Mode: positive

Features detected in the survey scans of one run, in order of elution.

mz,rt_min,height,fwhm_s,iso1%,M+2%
893.481,17.57,2.6e1,7,-,-
955.610,17.58,7.0e1,11,-,-
975.557,17.58,2.8e1,7,-,-
149.023,17.58,2.8e1,13,-,-
933.524,17.59,2.7e1,5,-,-
103.956,17.60,8.9e1,12,-,-
342.261,17.60,6.4e1,8,-,-
105.955,17.60,5.2e1,5,-,-
190.959,17.60,3.7e1,7,-,-
111.092,17.60,3.1e1,5,-,-
888.522,17.61,4.6e1,10,-,-
677.374,17.61,2.6e1,6,-,-
848.489,17.62,4.6e1,5,-,-
822.445,17.62,2.5e1,7,-,-
742.389,17.62,2.4e1,8,-,-
792.565,17.62,7.0e1,4,-,-
102.090,17.63,7.8e1,9,-,-
484.379,17.63,3.3e1,17,-,-
489.345,17.65,2.4e1,3,-,-
848.499,17.66,4.1e1,7,-,-
440.359,17.66,2.2e1,4,-,-
928.553,17.68,4.4e1,8,-,-
956.615,17.68,3.1e1,10,-,-
124.087,17.69,2.3e1,17,-,-
335.256,17.71,3.5e1,4,-,-
606.276,17.71,2.6e1,4,-,-
607.289,17.72,4.7e1,6,-,-
124.085,17.73,2.4e1,7,-,-
615.487,17.73,2.4e1,3,-,-
391.278,17.74,3.3e1,5,-,-
528.410,17.74,2.3e1,10,-,-
571.500,17.75,3.7e1,5,-,-
234.960,17.76,3.5e1,5,-,-
190.957,17.76,3.3e1,4,-,-
142.094,17.76,2.4e1,5,-,-
236.963,17.77,3.6e1,9,-,-
606.290,17.77,2.6e1,3,-,-
686.205,17.79,3.2e1,3,-,-
894.498,17.81,9.9e1,3,-,-
112.518,17.81,7.1e1,3,-,-
102.507,17.81,6.9e1,8,-,-
797.518,17.81,6.8e1,2,-,-
718.567,17.81,5.5e1,2,-,-
276.891,17.82,9.7e1,3,-,-
283.854,17.82,8.0e1,2,-,-
281.861,17.82,6.7e1,3,-,-
521.701,17.82,6.0e1,3,-,-
113.017,17.83,7.6e1,3,-,-
113.525,17.83,4.4e1,4,-,-
256.887,17.84,9.3e1,4,-,-
105.958,17.84,9.1e1,8,-,-
135.972,17.84,8.4e1,3,-,-
244.887,17.84,6.1e1,3,-,-
146.981,17.84,9.1e1,8,-,-
195.993,17.84,8.8e1,7,-,-
109.968,17.84,8.7e1,7,-,-
177.054,17.84,3.6e1,33,-,-
496.242,17.85,9.0e1,5,89,-
124.961,17.85,8.8e1,8,-,-
110.975,17.85,7.8e1,8,-,-
239.902,17.85,4.3e1,4,-,-
127.968,17.85,4.0e1,3,-,-
101.073,17.87,3.4e1,4,-,-
165.985,17.88,3.9e1,9,-,-
179.993,17.90,4.4e1,6,-,-
166.953,17.90,2.9e1,4,-,-
158.001,17.90,6.2e1,10,-,-
245.862,17.90,4.3e1,4,-,-
188.430,17.90,2.6e1,3,-,-
299.881,17.91,4.7e1,6,-,-
281.860,17.91,4.6e1,3,-,-
131.977,17.91,4.0e1,3,-,-
252.971,17.91,2.6e1,4,-,-
271.887,17.92,5.7e1,8,-,-
122.966,17.92,4.4e1,11,-,-
135.971,17.92,3.4e1,9,-,-
338.810,17.92,2.2e1,5,-,-
241.880,17.93,6.5e1,9,-,-
303.877,17.93,5.6e1,4,-,-
245.857,17.93,3.6e1,6,-,-
367.778,17.93,2.6e1,4,-,-
277.856,17.94,6.5e1,4,-,-
481.716,17.95,4.3e1,4,-,-
264.871,17.95,4.0e1,9,-,-
364.792,17.95,2.7e1,4,-,-
147.935,17.95,9.2e1,23,-,-
136.460,17.95,3.6e1,10,-,-
217.865,17.95,3.5e1,4,-,-
280.883,17.95,2.4e1,5,-,-
306.883,17.96,5.1e1,6,-,-
366.784,17.96,4.2e1,5,-,-
273.887,17.96,2.7e1,3,-,-
131.974,17.97,5.2e1,22,-,-
402.762,17.97,3.9e1,5,-,-
488.710,17.97,3.2e1,4,-,-
442.744,17.97,2.4e1,3,-,-
624.607,17.97,2.3e1,3,-,-
244.869,17.98,7.9e1,5,-,-
149.025,17.98,3.0e1,8,-,-
470.709,17.98,2.8e1,4,-,-
391.277,17.98,2.3e1,5,-,-
263.864,17.99,8.6e1,15,-,-
253.852,17.99,7.5e1,4,-,-
289.882,17.99,7.1e1,8,-,-
606.601,17.99,2.6e1,5,-,-
376.787,17.99,2.3e1,11,-,-
408.776,18.00,8.0e1,17,-,-
365.786,18.00,5.2e1,3,-,-
195.992,18.00,2.8e1,5,-,-
281.850,18.00,2.8e1,3,-,-
564.639,18.00,2.4e1,4,-,-
363.785,18.01,9.5e1,12,-,-
149.934,18.01,8.8e1,26,-,-
318.787,18.01,6.3e1,3,-,-
288.885,18.01,4.6e1,4,-,-
477.689,18.01,4.1e1,5,-,-
476.687,18.01,3.6e1,7,-,-
669.573,18.01,3.1e1,5,-,-
650.590,18.01,2.7e1,3,-,-
437.754,18.01,2.3e1,4,-,-
114.223,18.01,5.0e1,13,-,-
114.280,18.01,4.0e1,6,-,-
499.688,18.01,3.7e1,3,-,-
513.682,18.01,3.7e1,4,-,-
507.686,18.01,3.2e1,6,-,-
345.808,18.01,2.9e1,4,-,-
108.907,18.01,2.7e1,5,-,-
106.906,18.01,2.3e1,6,-,-
244.864,18.02,7.6e1,11,-,-
500.680,18.02,3.3e1,6,-,-
109.966,18.02,2.7e1,3,-,-
692.547,18.02,2.6e1,5,-,-
281.848,18.03,3.1e1,8,-,-
633.589,18.03,2.5e1,5,-,-
601.646,18.03,2.3e1,5,-,-
294.871,18.04,6.2e1,22,-,-
410.776,18.04,3.6e1,5,-,-
659.582,18.04,3.3e1,5,-,-
655.588,18.04,2.8e1,5,-,-
496.682,18.04,2.7e1,7,-,-
689.557,18.04,2.4e1,4,-,-
156.973,18.05,7.7e1,6,-,-
674.561,18.05,3.3e1,5,-,-
509.679,18.05,3.2e1,5,-,-
499.672,18.05,2.9e1,4,-,-
662.583,18.05,2.4e1,6,-,-
285.889,18.06,5.3e1,3,-,-
515.681,18.06,3.6e1,3,-,-
714.527,18.06,3.4e1,3,72,-
250.854,18.06,3.3e1,6,-,-
100.958,18.06,2.9e1,7,-,-
419.754,18.06,2.8e1,6,-,-
720.511,18.06,2.6e1,4,-,-
273.857,18.06,2.5e1,6,-,-
668.553,18.06,2.4e1,6,-,-
613.611,18.06,2.4e1,7,-,-
299.872,18.06,7.1e1,14,-,-
542.657,18.06,3.9e1,7,-,-
546.640,18.06,3.7e1,6,-,-
639.582,18.06,2.8e1,3,-,-
574.628,18.06,2.6e1,7,-,-
553.645,18.06,2.3e1,5,-,-
255.852,18.07,9.1e1,21,-,-
402.746,18.07,6.6e1,16,-,-
401.743,18.07,6.5e1,8,-,-
296.870,18.07,5.4e1,11,-,-
486.721,18.07,3.7e1,7,-,-
518.664,18.07,3.7e1,3,-,-
665.553,18.07,3.4e1,3,-,-
608.595,18.07,2.6e1,4,-,-
727.534,18.07,2.4e1,3,-,-
612.599,18.07,2.2e1,4,-,-
405.756,18.08,7.3e1,9,-,-
399.743,18.08,7.0e1,6,-,-
297.875,18.08,5.5e1,10,-,-
445.763,18.08,4.9e1,7,-,-
156.965,18.08,4.7e1,4,-,-
517.677,18.08,4.2e1,8,-,-
439.764,18.08,4.0e1,12,-,-
598.618,18.08,3.0e1,7,-,-
737.494,18.08,2.5e1,3,-,-
679.554,18.08,2.5e1,3,-,-
298.865,18.09,9.9e1,13,-,-
443.755,18.09,6.6e1,10,-,-
479.686,18.09,4.1e1,4,-,-
666.550,18.09,3.2e1,7,-,-
337.808,18.09,2.7e1,5,-,-
807.457,18.09,2.3e1,4,-,-
489.726,18.10,4.5e1,6,-,-
442.757,18.10,4.4e1,4,-,-
591.627,18.10,3.7e1,6,-,-
548.646,18.10,3.6e1,5,-,-
645.576,18.10,3.4e1,6,-,-
561.645,18.10,3.0e1,5,-,-
680.565,18.10,2.8e1,6,-,-
678.547,18.10,2.7e1,8,-,-
600.647,18.10,2.7e1,4,-,-
567.629,18.10,2.6e1,4,-,-
530.647,18.10,2.6e1,7,-,-
342.811,18.11,4.5e1,8,-,-
